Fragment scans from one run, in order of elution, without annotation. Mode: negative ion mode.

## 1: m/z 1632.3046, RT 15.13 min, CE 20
112.9843 6
730.5668 6
758.5914 4
771.6373 7
797.6455 15
798.6625 24
818.5941 8
818.6281 11
819.6230 5
831.6609 4
857.5975 3
857.6737 62
858.4780 4
858.6758 70
858.9818 5
859.2627 4
859.3858 4
859.6841 7
1374.5137 3
1572.2817 11
1592.0928 5
1632.3011 100

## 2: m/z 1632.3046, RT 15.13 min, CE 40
112.9844 8
168.0405 7
281.2432 5
322.9835 4
734.0381 6
757.6229 7
758.5986 8
759.6050 3
759.6248 3
760.6036 3
772.5759 3
772.6454 7
797.6542 76
798.6571 100
799.4618 3
799.6610 8
800.6477 3
818.6201 7
832.6394 3
833.6641 3
857.6755 28
858.6770 24

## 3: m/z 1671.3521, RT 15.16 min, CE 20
103.4987 3
797.6522 13
798.6544 12
832.6586 3
844.6298 2
857.5829 4
857.6741 54
858.6737 49
859.1553 2
859.5901 2
859.6824 11
860.4249 2
870.6242 3
871.5876 2
871.6609 6
874.6738 2
1504.5576 2
1611.3029 4
1611.3583 3
1612.3113 4
1636.7893 2
1671.3503 100

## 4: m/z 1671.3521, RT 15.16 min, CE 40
138.9118 2
168.0401 2
771.6334 3
784.6159 3
797.6524 100
798.6081 8
798.6558 77
798.8853 2
799.5904 3
799.6569 8
844.6552 2
857.6730 27
858.6798 47
871.5060 3
1443.1034 2

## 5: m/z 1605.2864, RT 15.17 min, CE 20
758.5964 6
771.6333 25
772.6450 22
774.9897 7
785.6097 6
792.6181 10
797.6552 14
798.6532 5
800.6145 4
819.6076 6
827.0646 7
831.6587 100
832.2671 5
857.6736 100
858.6223 15
858.6736 15
859.6523 7
860.6227 5
1350.5012 3
1545.3080 7
1546.3596 5
1605.2845 93

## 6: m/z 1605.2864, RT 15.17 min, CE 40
255.2341 4
447.2855 6
475.2873 4
702.5068 7
733.5862 4
745.5565 6
758.6026 8
759.6089 7
771.6332 100
771.8629 6
772.6613 5
773.6119 7
789.5497 4
792.6111 5
797.6542 70
798.6638 21
817.5757 6
831.6588 24
832.6496 5
857.6766 27
858.6656 3
1545.2714 3

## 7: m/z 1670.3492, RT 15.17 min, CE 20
674.1064 5
797.6545 17
798.6533 2
857.6746 90
857.8469 2
857.9208 4
858.6827 7
859.2932 2
878.6929 2
1181.7781 4
1439.8652 4
1570.5331 2
1610.3368 6
1667.5792 2
1670.3489 100

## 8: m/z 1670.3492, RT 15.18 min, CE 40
108.9911 7
165.0165 7
229.1113 6
797.6537 100
798.6119 3
798.6517 15
800.6483 3
857.6730 63
857.8363 2
858.1514 2
858.6763 7
1104.0704 3
1291.0574 6
1462.1106 3
1501.6990 3
1610.3297 3
1611.6251 4

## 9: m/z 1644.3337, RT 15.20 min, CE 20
769.6982 2
771.6329 29
772.1405 3
772.5726 7
772.6365 4
797.6481 14
812.3486 8
828.5797 3
831.6568 78
832.6627 21
833.2102 2
844.6352 2
857.5417 5
857.6726 71
858.1012 2
858.6696 13
870.6533 4
1323.4994 4
1584.3115 11
1585.2432 2
1585.6753 2
1644.3354 100

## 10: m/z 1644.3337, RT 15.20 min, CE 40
414.9751 4
771.6379 68
772.6022 4
772.6367 4
773.2055 2
784.6237 10
792.5941 3
797.6547 100
797.8099 5
798.1476 2
798.6541 11
798.9871 2
831.6547 20
857.6732 22
1584.2850 4

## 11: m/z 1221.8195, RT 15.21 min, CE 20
118.9101 3
188.9948 2
936.4971 5
972.7324 4
1175.8174 100
1175.9559 3
1176.8120 29
1178.4108 3

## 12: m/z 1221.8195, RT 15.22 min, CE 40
202.0690 3
220.0829 7
811.6792 2
961.3934 2
972.7328 20
973.7218 3
1175.8112 100
1176.8162 16
1176.9741 2

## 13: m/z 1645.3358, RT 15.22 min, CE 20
771.6308 14
772.6329 5
797.6501 11
798.4944 3
798.6581 17
799.1981 2
831.4255 2
831.6589 20
831.9161 2
832.6617 21
844.6501 3
845.6311 6
857.6230 9
857.6733 18
858.6809 28
870.6599 6
871.6616 5
1514.2135 3
1585.3119 6
1586.2538 2
1600.1168 5
1645.3441 100

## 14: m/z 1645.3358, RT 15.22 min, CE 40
142.9941 6
713.8997 3
758.6157 5
771.5728 3
771.6378 100
771.9219 3
772.6399 57
772.8671 3
773.5426 3
773.6475 15
773.7075 4
774.5966 9
784.6103 4
797.6537 96
798.6575 72
799.5369 3
799.6617 12
800.6282 3
831.6533 30
832.6650 26
857.6682 38
858.6782 38

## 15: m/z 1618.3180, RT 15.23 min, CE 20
393.6754 2
746.0118 4
758.5990 3
771.6340 37
772.6271 3
773.0807 3
775.9922 3
818.6254 10
819.6301 6
823.5242 3
831.6591 100
831.7661 3
831.9976 3
844.6411 15
1543.2638 3
1558.2937 4
1559.2197 3
1559.3115 3
1599.1198 3
1601.1281 3
1609.3699 4
1618.3173 59

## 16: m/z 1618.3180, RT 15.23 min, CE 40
128.0341 7
248.9792 4
689.5354 2
758.6042 16
771.6377 100
772.5975 4
772.6396 13
773.3414 5
784.6215 7
818.6345 2
831.6591 51
832.6034 2
832.6594 4
844.6373 4
1215.0219 2
1315.1038 2
1536.8777 2

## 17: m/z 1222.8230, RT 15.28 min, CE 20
793.6689 4
1000.8912 3
1175.8179 3
1176.8195 100
1177.8159 8
1203.0051 3
1203.0898 3

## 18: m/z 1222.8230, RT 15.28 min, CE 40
161.0461 17
202.0703 10
262.0923 5
304.0999 3
481.3104 3
532.9989 7
567.0829 6
810.6740 5
973.2147 2
973.7452 17
1134.9698 2
1175.8024 7
1176.7454 8
1176.8151 100
1177.8195 11
1178.1793 3

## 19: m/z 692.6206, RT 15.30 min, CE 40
263.2355 50
266.2508 36
287.1734 4
347.3285 60
364.3546 17
390.3760 100
390.8448 6
406.3681 72
409.0319 11
409.0791 6
409.3861 24
423.0099 3
457.9616 15
598.5908 36
598.9063 5
600.0464 7
614.5873 13
616.6151 32
620.1273 4
629.6053 7
634.6263 8
646.6193 11

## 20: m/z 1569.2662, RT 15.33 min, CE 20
104.9781 1
119.3418 1
337.3053 4
429.5065 3
511.7187 3
600.7040 2
756.5863 19
757.0289 1
757.6035 3
782.6021 5
782.8922 2
783.1452 1
783.6020 1
784.6181 2
810.6247 5
1087.9010 1
1326.2080 1
1466.9318 2
1473.4183 1
1476.1417 1
1510.0814 1
1569.2671 100

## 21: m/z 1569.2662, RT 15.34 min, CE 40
309.2827 3
337.3085 13
418.2689 3
436.2896 3
756.5907 100
757.5887 14
758.6464 2
782.6042 22
783.6095 6
784.6232 2
797.6484 4
1088.9694 2
1345.6912 3
1361.1018 5
1569.2683 16

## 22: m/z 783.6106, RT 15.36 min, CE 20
335.2970 12
336.2922 2
337.3116 59
337.4182 1
337.7598 2
338.3127 37
363.3218 7
418.2693 6
445.2917 11
462.2953 4
463.3013 2
464.3032 5
465.3210 3
480.0299 7
562.0350 3
720.0045 3
737.4329 3
783.6086 100

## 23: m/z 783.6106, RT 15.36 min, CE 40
173.0051 6
196.0342 4
335.2935 78
335.4126 4
336.2985 33
337.3116 100
338.3112 69
338.6932 3
340.2101 2
363.3294 22
364.3307 21
387.0206 12
437.2925 9
445.2827 3
446.2663 4
446.2971 4
462.3023 20
463.3072 5
463.6790 3
501.9905 5
597.9608 9
783.6191 9

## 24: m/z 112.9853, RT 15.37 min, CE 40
111.3620 100

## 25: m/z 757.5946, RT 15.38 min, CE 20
140.0125 7
309.2787 19
310.2794 2
337.3118 54
337.7407 2
338.3134 52
339.3080 3
418.2804 6
419.2781 1
436.2829 7
437.2864 5
464.3236 4
465.3205 4
667.7428 2
757.5942 100

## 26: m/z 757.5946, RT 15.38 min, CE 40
197.0436 7
239.2349 4
309.2766 28
310.2824 18
310.9525 3
337.3103 100
338.3132 43
418.2679 8
436.2847 10
437.2813 12
448.9722 4
502.9935 2

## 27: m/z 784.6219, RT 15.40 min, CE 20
162.9846 12
335.2990 9
336.2966 3
337.1707 5
337.3108 100
338.3131 24
339.3207 3
363.3260 8
365.3293 5
371.2523 3
464.3098 6
579.0202 4
601.0297 3
660.9839 3
784.6232 98

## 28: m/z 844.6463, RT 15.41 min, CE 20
228.8789 3
307.2616 5
309.2805 7
335.2921 16
337.3130 31
338.3179 18
405.2801 4
465.0162 9
477.3373 3
633.0472 4
713.5495 5
782.6015 3
784.6207 100
785.6218 15
798.6606 4
844.6438 9

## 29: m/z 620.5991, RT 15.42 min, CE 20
138.1019 35
255.9835 56
335.0137 20
347.0217 27
353.0002 30
353.2297 6
357.0436 59
371.9771 20
393.0133 27
396.0060 22
397.0208 28
416.9986 64
470.0033 46
473.0392 65
502.9870 38
521.0768 41
533.5468 5
533.6973 6
540.6423 5
580.0777 25
587.3824 5
620.5963 100

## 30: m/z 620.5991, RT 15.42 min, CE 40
188.9925 57
259.0283 74
273.2255 16
282.9830 45
290.0317 74
293.2798 4
309.0043 62
337.4188 9
339.2247 5
339.9230 3
356.9981 75
357.0412 3
370.9722 41
383.9878 41
388.9801 100
397.0082 66
426.7353 4
439.0687 46
440.9866 30
477.0378 12
552.8935 4
568.1041 5

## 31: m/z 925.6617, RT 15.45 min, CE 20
112.9859 100
121.0264 20
230.0031 11
312.9868 5
366.0004 7
411.9990 5
430.8770 5
603.4760 13
628.4979 3
628.9973 7
691.4195 7
745.7462 9
776.9772 4
789.1306 5
797.6424 15
801.2285 5
821.0828 13
828.0214 7
839.0000 4
857.6721 4
865.6471 12
908.7675 4

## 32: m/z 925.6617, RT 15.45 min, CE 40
112.9839 100
182.0547 10
270.0347 7
285.0310 7
287.0034 5
288.9902 6
339.0273 14
365.2539 5
374.0052 5
485.1218 9
493.9775 12
495.2108 4
504.0301 6
521.0088 6
537.4772 5
544.9878 7
614.0045 5
626.0002 10
686.9870 17
719.9886 9
797.6589 36
888.0043 6

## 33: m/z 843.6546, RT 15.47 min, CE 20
101.0233 21
130.9831 24
243.0013 8
309.2761 30
334.2878 10
335.2913 11
337.3094 55
338.2137 3
338.3134 10
466.3315 7
477.3405 100
478.3518 6
503.3620 3
610.3879 7
616.0699 3
687.0449 7
756.5555 4
757.6605 3
783.6392 13
784.6226 54
797.6503 12
798.8121 6

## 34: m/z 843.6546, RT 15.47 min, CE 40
113.0233 25
118.9926 4
138.9776 7
152.9974 18
182.1302 14
283.2575 11
298.7450 6
309.2762 7
335.2986 15
336.2938 9
337.3125 100
436.2545 23
442.9550 12
466.3290 15
477.3448 25
494.3546 7
502.3331 5
517.9819 7
643.0027 19
662.0322 14
785.7259 7
811.7587 12

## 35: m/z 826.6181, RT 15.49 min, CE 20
112.9851 14
204.9711 24
250.9855 10
281.2497 74
282.2502 39
283.2630 30
309.2758 15
337.3092 92
363.3287 46
364.3313 14
365.3408 71
419.2581 12
439.0062 9
466.3244 11
480.3106 9
544.3676 10
579.0201 10
618.0458 10
679.0081 10
699.6841 16
758.6058 100
759.6132 14

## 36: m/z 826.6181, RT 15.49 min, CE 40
128.9958 5
140.0096 14
168.0422 3
196.0396 5
281.2482 100
283.2655 11
290.0148 4
309.2753 17
310.2827 5
321.9810 4
337.3102 35
352.1153 8
363.3217 23
364.3346 6
365.3426 10
394.9946 6
462.9901 5
466.3257 4
502.9815 3
562.9717 4
578.9778 3
613.0291 4

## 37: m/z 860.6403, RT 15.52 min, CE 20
218.0127 2
224.0662 8
255.2386 2
281.2473 8
282.2543 5
309.2827 14
337.3131 5
410.9978 6
436.9969 3
469.4228 2
482.3389 6
526.9787 4
556.9888 7
581.0266 7
755.0318 2
779.8120 3
799.6543 4
800.6168 100
801.6160 19
860.6392 5

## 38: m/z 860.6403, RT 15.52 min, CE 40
171.0518 19
253.2146 24
255.2366 25
281.2480 69
283.2615 15
309.2794 100
311.2969 27
337.3132 43
338.3195 20
413.9976 6
416.0141 14
451.0012 15
463.7204 6
480.3127 13
490.3277 10
506.8395 7
508.3506 12
628.9778 5
696.9834 9
800.6087 5
800.6661 74
842.7908 10

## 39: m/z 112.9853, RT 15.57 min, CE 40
103.7564 100

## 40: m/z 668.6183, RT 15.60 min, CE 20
113.0614 28
162.0444 21
168.9867 31
263.0094 36
297.2346 14
314.9787 45
332.0110 46
409.3353 49
413.0014 22
417.0026 21
437.0017 27
458.9752 12
483.9885 17
484.0737 20
501.9653 15
508.0002 19
527.0151 25
528.9988 20
622.6106 100
623.6215 15
650.4996 14
651.0154 15

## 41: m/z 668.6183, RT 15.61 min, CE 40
154.9936 46
176.9955 43
205.0839 33
207.0225 62
239.2354 38
260.0771 11
317.0977 49
321.3170 33
334.9991 17
338.3427 69
340.9884 11
364.3575 100
383.3203 47
412.9843 30
419.2702 9
427.0455 21
487.9856 67
523.0237 20
590.5948 38
591.1887 9
594.0070 11
622.6134 32

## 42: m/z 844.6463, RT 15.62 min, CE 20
279.2399 9
281.2514 6
307.2578 7
307.9998 10
335.2952 22
385.0039 4
446.3055 6
500.9797 7
534.9797 8
553.0002 5
562.9915 4
580.4088 5
618.0659 10
685.0533 7
757.5685 7
780.9393 10
784.6198 100
785.2869 4
785.5711 3
785.6288 22
825.0214 5
827.3703 6

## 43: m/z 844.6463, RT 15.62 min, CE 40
130.9895 19
148.0044 22
152.9929 18
168.0428 19
171.1016 29
194.0600 41
281.2502 15
298.9895 28
307.2629 36
309.2796 98
310.2824 19
323.0238 15
335.2966 100
354.9773 24
419.2566 15
448.3249 31
502.9813 24
540.9830 22
556.9968 14
757.5775 12
784.6224 20
827.7505 15

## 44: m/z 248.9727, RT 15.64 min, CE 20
146.9565 3
165.1164 5
166.7915 2
196.1118 7
207.0354 4
212.7776 5
221.8384 3
225.2588 2
226.7745 5
228.9898 40
231.2466 5
244.2554 18
248.9710 100

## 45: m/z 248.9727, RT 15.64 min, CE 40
110.1011 57
127.0157 33
129.0890 100
135.1388 45
147.0420 33
182.9240 28
236.2217 39
241.0437 39

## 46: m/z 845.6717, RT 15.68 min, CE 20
185.0275 2
209.0069 4
309.2777 5
336.2990 5
382.9903 3
431.4964 2
480.0326 3
630.0061 4
758.5684 4
780.9499 4
785.6508 100
786.0466 2
786.5919 3
786.6464 6
827.7501 2
827.7905 2
845.6657 8

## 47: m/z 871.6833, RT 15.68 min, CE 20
112.0065 3
297.0080 5
305.2486 4
335.0027 3
363.3183 3
389.0109 3
479.9928 2
487.2697 3
519.3491 3
577.0334 3
648.0549 3
707.9763 5
724.0706 2
784.5982 2
803.6328 3
811.6664 100
812.0441 3
812.5817 4
812.6654 13
824.8019 3
871.6927 8

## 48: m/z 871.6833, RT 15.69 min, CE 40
122.9834 7
125.0989 3
152.9934 9
168.0430 38
283.0003 12
289.2867 4
305.2456 10
325.9930 7
333.9867 9
334.2813 10
335.2934 4
345.1544 5
367.3582 6
412.9805 5
428.0422 3
473.3198 12
536.0024 6
627.9778 7
751.9601 4
811.6682 100
812.6608 15
827.8103 7

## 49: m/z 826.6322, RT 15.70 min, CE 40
104.9937 12
121.9971 9
253.2125 14
274.9926 11
278.9855 15
279.2307 42
281.2472 100
282.2443 10
283.2639 33
299.0293 8
307.2611 16
309.9918 8
310.9913 9
326.9804 16
339.3217 12
363.3260 33
365.3387 22
367.3606 55
371.0099 11
502.9883 11
536.9571 8
550.5280 10

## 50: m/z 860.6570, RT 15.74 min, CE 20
112.9825 7
152.9936 8
224.0678 5
281.2445 8
283.2584 6
309.2786 15
337.3106 9
349.3145 5
385.0182 5
387.2017 7
481.3092 8
533.0474 7
563.3022 5
602.0424 5
655.0206 7
798.6400 6
799.6713 10
800.6176 71
800.6683 100
801.6177 13
821.0525 6
822.0779 7

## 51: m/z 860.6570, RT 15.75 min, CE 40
168.0417 61
191.0111 10
224.0651 13
225.0711 10
255.2311 23
281.2483 39
284.2649 18
309.2801 89
311.2811 13
337.3079 24
339.3186 12
366.9932 9
437.2654 10
468.9858 13
490.3291 11
504.9619 14
551.0085 16
591.0397 16
669.0099 19
672.9699 12
758.7054 18
800.6729 100

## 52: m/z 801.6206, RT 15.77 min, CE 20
110.9527 12
202.9895 11
253.2157 24
254.2205 16
282.2494 7
331.6540 4
337.3150 7
367.3539 26
368.3586 24
433.2494 6
441.0033 8
461.0016 15
471.9874 5
477.9807 5
528.0044 14
604.9983 5
638.0415 6
658.0358 6
701.5144 10
755.3497 13
774.7712 5
801.6177 100

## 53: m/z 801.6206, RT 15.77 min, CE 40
197.0390 8
253.2148 100
254.2185 78
281.2464 13
283.2644 48
291.0235 20
297.2734 22
305.2387 16
315.0203 18
337.2946 27
339.0461 14
340.3330 13
367.3549 65
368.3584 39
449.0019 29
473.0024 8
489.9833 21
522.0024 12
595.0460 9
618.0306 9
733.7081 14
801.6287 17

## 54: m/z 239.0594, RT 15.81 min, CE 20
144.8914 3
153.8734 5
178.9961 100
180.0143 11
188.0805 5
202.8051 8
205.7647 15
221.2560 5

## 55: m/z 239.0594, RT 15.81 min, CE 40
128.9983 100
188.1638 23
196.7707 19
218.8348 29
227.7651 75

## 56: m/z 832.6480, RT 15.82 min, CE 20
122.9851 5
168.0459 4
219.9891 8
281.2475 22
321.2006 6
323.2987 9
340.3317 5
363.0412 7
456.9709 7
464.9985 7
508.0054 6
539.0481 4
549.0480 6
591.9892 6
651.0812 4
688.9740 5
705.0358 5
772.6340 100
772.8682 4
773.5959 9
773.6412 23
832.6520 5

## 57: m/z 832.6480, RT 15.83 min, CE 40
168.0425 65
267.9922 16
281.2493 100
282.2515 6
283.2600 7
284.2673 11
309.2806 25
310.2801 7
323.2946 18
339.2573 7
357.9767 8
358.9997 9
361.9883 11
377.2480 9
414.9832 8
465.3574 7
467.0172 13
533.0511 8
565.0248 10
770.7806 7
772.6417 89
773.6494 22

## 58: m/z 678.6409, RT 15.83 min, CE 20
127.0434 70
199.1683 40
208.1668 42
241.0259 39
280.9799 46
286.9927 98
393.9924 57
406.0142 54
414.9832 50
421.9751 49
427.0234 36
435.3810 63
474.9783 100
478.9987 46
487.0542 47
498.7087 44
499.8920 37
536.9711 40
558.0145 55
575.0750 48
603.4082 48
638.6765 75

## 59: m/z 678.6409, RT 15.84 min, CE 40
143.0228 39
257.0044 57
265.1428 42
266.9843 33
275.0143 54
283.9857 61
298.0039 72
299.0124 34
315.7284 43
321.0169 95
339.0396 68
364.9839 37
366.9472 53
376.9760 34
394.9909 64
400.9831 44
413.9954 32
416.9894 55
440.9982 100
518.9971 40
579.0167 95
616.6433 42

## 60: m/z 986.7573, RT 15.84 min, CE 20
203.0551 5
230.9627 5
302.9995 6
329.2466 12
367.2852 6
445.3215 8
522.0127 8
645.9944 5
669.9576 7
675.0233 6
698.5616 5
716.5110 9
784.6313 5
803.1208 5
823.0256 6
826.9980 15
840.6406 5
840.9970 7
880.9512 5
899.1107 5
968.9973 6
986.7557 100

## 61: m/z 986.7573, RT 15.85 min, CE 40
121.0222 9
212.9763 11
221.0022 7
255.2368 6
259.2491 7
285.2556 6
290.9971 7
303.2315 62
327.2298 6
329.2496 100
404.2480 8
450.2578 7
462.9774 11
570.0482 9
584.9761 6
656.4966 13
674.5180 9
698.9962 14
701.9979 8
707.0032 6
887.0146 8
986.7524 30

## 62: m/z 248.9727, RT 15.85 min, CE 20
108.9906 30
168.9144 2
191.2070 1
248.9725 100

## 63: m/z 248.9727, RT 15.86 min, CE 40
111.0450 14
124.9164 10
138.9366 99
146.8588 7
229.9313 100

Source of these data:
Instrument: Agilent 6560 Ion Mobility
Run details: run type: pooled QC; method: negative mode, DDA, reversed phase lipidomics; material: Kidney; chromatography: Reversed phase; Thermo Hypersil GOLD aQ (100 x 2.1mm,1.9um)
Dataset: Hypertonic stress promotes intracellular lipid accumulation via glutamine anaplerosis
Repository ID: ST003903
